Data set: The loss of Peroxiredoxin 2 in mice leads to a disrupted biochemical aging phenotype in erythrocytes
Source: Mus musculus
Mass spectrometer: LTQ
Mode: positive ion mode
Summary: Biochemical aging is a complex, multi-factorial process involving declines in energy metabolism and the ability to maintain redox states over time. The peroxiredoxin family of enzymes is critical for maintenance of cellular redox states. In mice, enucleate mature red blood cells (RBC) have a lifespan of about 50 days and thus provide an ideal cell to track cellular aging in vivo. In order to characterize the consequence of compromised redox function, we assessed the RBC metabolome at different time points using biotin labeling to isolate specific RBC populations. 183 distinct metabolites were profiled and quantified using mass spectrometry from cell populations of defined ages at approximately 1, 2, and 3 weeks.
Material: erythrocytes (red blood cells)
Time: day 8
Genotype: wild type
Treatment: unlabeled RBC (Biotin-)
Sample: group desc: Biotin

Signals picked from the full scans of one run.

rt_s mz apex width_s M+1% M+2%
320 528.2 2.6e4 3 - -
320 615.9 2.5e4 10 - -
320 576.3 2.5e4 7 - -
320 762.8 2.4e4 5 - -
320 830.3 2.3e4 2 - -
320 595.3 2.1e4 5 - -
320 580.4 1.9e4 5 - -
321 506.2 4.2e4 2 - -
321 511.4 3.8e4 3 - -
321 505.4 2.9e4 6 - -
321 508.2 2.5e4 4 - -
321 711.1 2.4e4 5 - -
321 732.5 2.4e4 5 54 -
321 483.3 2.3e4 4 - -
321 179.3 2.2e4 8 - -
321 568.4 2.1e4 4 - -
321 629.5 1.9e4 5 - -
321 104.2 1.9e4 3 - -
321 226.2 1.6e4 7 - -
321 194.2 1.5e4 5 - -
321 190.1 1.5e4 5 - -
321 562.2 1.3e4 2 - -
321 756.4 7.6e4 2 - -
321 349.2 3.5e4 7 - -
321 669.6 3.5e4 2 65 -
321 659.5 2.3e4 2 - -
321 536.7 2.1e4 3 - -
321 544.3 2.0e4 4 - -
321 882.0 1.8e4 4 - -
321 563.4 1.8e4 4 - -
321 220.2 1.8e4 8 - -
321 184.2 1.7e4 9 - -
321 496.2 1.7e4 2 - -
322 403.2 5.5e4 2 - -
322 846.5 4.1e4 8 - -
322 437.2 3.6e4 1 - -
322 223.2 3.3e4 14 - -
322 646.3 2.8e4 2 - -
322 707.5 2.2e4 3 - -
322 758.6 2.0e4 5 - -
